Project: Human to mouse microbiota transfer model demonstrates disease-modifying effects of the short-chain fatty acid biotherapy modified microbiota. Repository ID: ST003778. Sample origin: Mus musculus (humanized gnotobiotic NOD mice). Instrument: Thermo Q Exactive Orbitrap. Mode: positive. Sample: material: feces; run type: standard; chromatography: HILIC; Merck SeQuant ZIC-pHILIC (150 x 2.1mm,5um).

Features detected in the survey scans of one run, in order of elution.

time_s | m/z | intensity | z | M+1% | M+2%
501 | 144.1751 | 1.4e5 | - | - | -
501 | 227.1993 | 1.4e5 | - | - | -
501 | 195.0660 | 1.1e5 | - | - | -
502 | 319.8957 | 1.4e5 | - | - | -
502 | 440.8311 | 1.2e5 | - | - | -
502 | 184.0610 | 1.1e5 | - | - | -
502 | 564.8382 | 1.0e5 | - | - | -
503 | 340.3157 | 1.6e5 | - | - | -
503 | 212.0620 | 1.2e5 | - | - | -
503 | 197.1292 | 9.1e4 | - | - | -
504 | 243.1708 | 1.0e5 | - | - | -
505 | 215.1757 | 1.1e5 | - | - | -
505 | 144.0315 | 9.2e4 | - | - | -
506 | 212.0745 | 2.1e5 | - | - | -
506 | 212.1233 | 1.1e5 | - | - | -
507 | 800.8126 | 1.1e5 | - | - | -
508 | 357.2831 | 1.3e5 | - | - | -
509 | 226.1803 | 9.2e4 | - | - | -
510 | 195.1134 | 3.1e5 | - | - | -
510 | 134.0814 | 1.6e5 | - | - | -
510 | 143.0177 | 1.5e5 | - | - | -
510 | 275.1397 | 1.2e5 | - | - | -
511 | 143.0459 | 2.2e5 | - | - | -
511 | 256.0594 | 1.8e5 | - | - | -
511 | 546.7964 | 1.1e5 | - | - | -
511 | 142.1228 | 1.1e5 | - | - | -
511 | 256.1015 | 9.5e4 | - | - | -
512 | 694.8482 | 1.3e5 | - | - | -
512 | 164.5772 | 1.3e5 | - | - | -
512 | 164.0794 | 1.0e5 | - | - | -
512 | 348.2573 | 9.9e4 | - | - | -
512 | 219.1752 | 9.7e4 | - | - | -
513 | 340.0425 | 1.6e5 | - | - | -
513 | 453.4100 | 1.5e5 | - | - | -
513 | 125.0713 | 9.7e4 | - | - | -
513 | 107.9670 | 9.0e4 | - | - | -
514 | 446.8471 | 2.4e5 | - | - | -
514 | 173.5825 | 1.5e5 | - | - | -
514 | 195.0885 | 1.2e5 | - | - | -
514 | 186.1133 | 9.8e4 | - | - | -
514 | 199.1697 | 9.0e4 | - | - | -
515 | 314.2810 | 2.7e5 | - | - | -
515 | 610.8663 | 1.4e5 | - | - | -
515 | 144.0658 | 1.3e5 | - | - | -
516 | 346.1577 | 3.2e5 | - | - | -
516 | 156.0857 | 2.0e5 | - | - | -
516 | 374.8581 | 1.9e5 | - | - | -
516 | 340.2945 | 1.5e5 | - | - | -
516 | 462.8515 | 1.5e5 | - | - | -
516 | 128.0820 | 1.3e5 | - | - | -
516 | 227.1992 | 1.3e5 | - | - | -
516 | 424.0247 | 1.3e5 | - | - | -
516 | 117.0660 | 1.2e5 | - | - | -
516 | 183.0657 | 1.1e5 | - | - | -
516 | 153.1108 | 1.0e5 | - | - | -
516 | 262.1444 | 1.0e5 | - | - | -
517 | 186.1244 | 2.8e5 | - | - | -
517 | 187.1082 | 2.6e5 | - | - | -
517 | 486.8667 | 2.5e5 | - | - | -
517 | 203.1035 | 2.5e5 | - | - | -
517 | 358.9184 | 1.7e5 | - | - | -
517 | 197.0564 | 1.5e5 | - | - | -
517 | 277.7315 | 1.2e5 | - | - | -
517 | 208.1338 | 1.0e5 | - | - | -
517 | 215.1758 | 9.7e4 | - | - | -
517 | 702.4971 | 9.5e4 | - | - | -
517 | 171.1055 | 9.2e4 | - | - | -
518 | 268.1045 | 5.9e5 | - | - | -
518 | 456.3523 | 1.5e5 | - | - | -
518 | 158.0968 | 1.4e5 | - | - | -
518 | 136.0620 | 1.1e5 | - | - | -
519 | 156.1140 | 5.9e5 | - | - | -
519 | 340.3030 | 3.4e5 | - | - | -
519 | 175.0833 | 1.6e5 | - | - | -
519 | 340.1812 | 1.2e5 | - | - | -
519 | 654.8292 | 1.2e5 | - | - | -
519 | 137.0797 | 1.1e5 | - | - | -
519 | 250.1893 | 1.0e5 | - | - | -
519 | 180.0887 | 6.6e5 | - | - | -
519 | 241.1301 | 2.7e5 | - | - | -
519 | 85.0886 | 2.0e5 | - | - | -
519 | 212.1234 | 1.7e5 | - | - | -
519 | 453.2782 | 1.5e5 | - | - | -
519 | 679.5724 | 1.4e5 | - | - | -
519 | 292.8769 | 1.2e5 | - | - | -
519 | 287.0389 | 1.1e5 | - | - | -
519 | 235.9129 | 1.0e5 | - | - | -
519 | 120.0657 | 9.1e4 | - | - | -
519 | 288.1484 | 8.9e4 | - | - | -
520 | 156.1911 | 2.8e5 | - | - | -
520 | 183.0770 | 1.6e5 | - | - | -
520 | 183.1024 | 1.5e5 | - | - | -
521 | 156.1215 | 5.2e5 | - | - | -
521 | 156.0892 | 2.7e5 | - | - | -
521 | 212.1288 | 2.1e5 | - | - | -
521 | 340.3277 | 2.1e5 | - | - | -
521 | 374.0238 | 1.7e5 | - | - | -
521 | 340.2054 | 1.5e5 | - | - | -
521 | 362.0233 | 1.4e5 | - | - | -
521 | 221.1174 | 1.2e5 | - | - | -
521 | 132.0658 | 1.2e5 | - | - | -
521 | 256.1014 | 8.9e4 | - | - | -
522 | 102.0915 | 3.4e5 | - | - | -
522 | 352.0422 | 1.7e5 | - | - | -
524 | 223.1081 | 2.5e5 | - | - | -
524 | 85.0886 | 1.6e5 | - | - | -
524 | 172.1701 | 1.4e5 | - | - | -
524 | 442.9025 | 1.3e5 | - | - | -
524 | 212.0686 | 1.3e5 | - | - | -
525 | 157.1362 | 5.6e5 | - | - | -
525 | 279.0978 | 3.4e5 | - | - | -
525 | 250.8923 | 2.9e5 | - | - | -
525 | 413.7914 | 1.4e5 | - | - | -
525 | 414.0172 | 1.4e5 | - | - | -
525 | 284.1497 | 9.9e4 | - | - | -
526 | 307.2136 | 1.2e5 | - | - | -
526 | 171.1021 | 1.1e5 | - | - | -
527 | 105.9539 | 1.3e5 | - | - | -
527 | 421.1742 | 9.6e4 | - | - | -
527 | 237.1962 | 9.1e4 | - | - | -
528 | 716.8304 | 1.7e5 | - | - | -
528 | 116.1072 | 1.5e5 | - | - | -
528 | 274.9360 | 1.4e5 | - | - | -
528 | 356.8569 | 1.2e5 | - | - | -
528 | 208.9391 | 1.1e5 | - | - | -
529 | 296.0520 | 1.9e5 | - | - | -
529 | 564.8376 | 1.0e5 | - | - | -
529 | 702.4967 | 1.0e5 | - | - | -
529 | 654.8291 | 1.0e5 | - | - | -
529 | 215.1756 | 9.5e4 | - | - | -
530 | 213.1237 | 1.6e5 | - | - | -
530 | 310.1556 | 1.5e5 | - | - | -
530 | 319.8957 | 1.3e5 | - | - | -
530 | 195.0887 | 1.1e5 | - | - | -
531 | 156.1640 | 2.9e5 | - | - | -
531 | 102.1279 | 1.8e5 | - | - | -
531 | 472.3792 | 1.4e5 | - | - | -
531 | 256.1657 | 1.1e5 | - | - | -
531 | 126.0553 | 1.1e5 | - | - | -
531 | 226.1804 | 1.1e5 | - | - | -
532 | 401.2475 | 1.3e5 | - | - | -
532 | 204.1239 | 1.0e5 | - | - | -
533 | 340.3277 | 1.5e5 | - | - | -
533 | 226.9049 | 1.3e5 | - | - | -
533 | 287.0720 | 9.9e4 | - | - | -
533 | 294.2072 | 9.6e4 | - | - | -
534 | 390.1222 | 6.2e5 | 1 | 27 | -
534 | 143.0706 | 2.2e5 | - | - | -
534 | 453.4100 | 1.5e5 | - | - | -
534 | 343.1541 | 1.4e5 | - | - | -
534 | 340.2050 | 1.2e5 | - | - | -
534 | 440.8312 | 1.0e5 | - | - | -
534 | 157.0977 | 9.3e4 | - | - | -
535 | 183.1023 | 1.4e5 | - | - | -
535 | 352.2531 | 9.1e4 | - | - | -
536 | 136.0220 | 1.6e5 | - | - | -
536 | 180.1026 | 1.1e5 | - | - | -
536 | 105.0741 | 9.6e4 | - | - | -
537 | 100.1121 | 3.4e5 | - | - | -
537 | 236.1811 | 1.4e5 | - | - | -
537 | 158.1181 | 1.1e5 | - | - | -
538 | 113.0904 | 3.3e5 | - | - | -
538 | 429.9711 | 1.4e5 | - | - | -
538 | 211.0963 | 1.2e5 | - | - | -
538 | 130.1693 | 1.0e5 | - | - | -
538 | 238.1442 | 9.6e4 | - | - | -
539 | 191.1145 | 3.6e5 | - | - | -
539 | 212.0619 | 2.8e5 | - | - | -
539 | 340.1910 | 2.4e5 | - | - | -
539 | 350.2679 | 1.4e5 | - | - | -
539 | 251.0547 | 1.1e5 | - | - | -
539 | 384.2214 | 1.0e5 | - | - | -
540 | 201.1240 | 6.1e5 | - | - | -
540 | 172.1166 | 3.9e5 | - | - | -
540 | 367.9712 | 1.7e5 | - | - | -
540 | 241.0282 | 1.1e5 | - | - | -
540 | 450.1228 | 1.1e5 | - | - | -
540 | 154.0866 | 1.9e5 | - | - | -
540 | 259.0699 | 1.1e5 | - | - | -
540 | 179.1294 | 1.1e5 | - | - | -
540 | 210.1128 | 1.1e5 | - | - | -
541 | 345.9890 | 4.1e5 | - | - | -
541 | 178.0504 | 3.6e5 | - | - | -
541 | 262.0067 | 2.7e5 | - | - | -
541 | 101.0599 | 2.2e5 | - | - | -
541 | 252.0488 | 2.1e5 | - | - | -
541 | 209.0693 | 1.8e5 | - | - | -
541 | 212.1764 | 1.2e5 | - | - | -
541 | 86.0965 | 1.2e5 | - | - | -
541 | 129.0661 | 1.1e5 | - | - | -
541 | 123.0404 | 1.1e5 | - | - | -
541 | 188.0325 | 9.2e4 | - | - | -
541 | 173.1288 | 9.1e4 | - | - | -
542 | 134.0603 | 6.7e5 | - | - | -
542 | 280.0174 | 6.0e5 | - | - | -
542 | 212.1169 | 3.1e5 | - | - | -
542 | 213.1783 | 2.0e5 | - | - | -
542 | 93.0335 | 1.4e5 | - | - | -
542 | 173.0811 | 1.4e5 | - | - | -
542 | 127.0868 | 1.4e5 | - | - | -
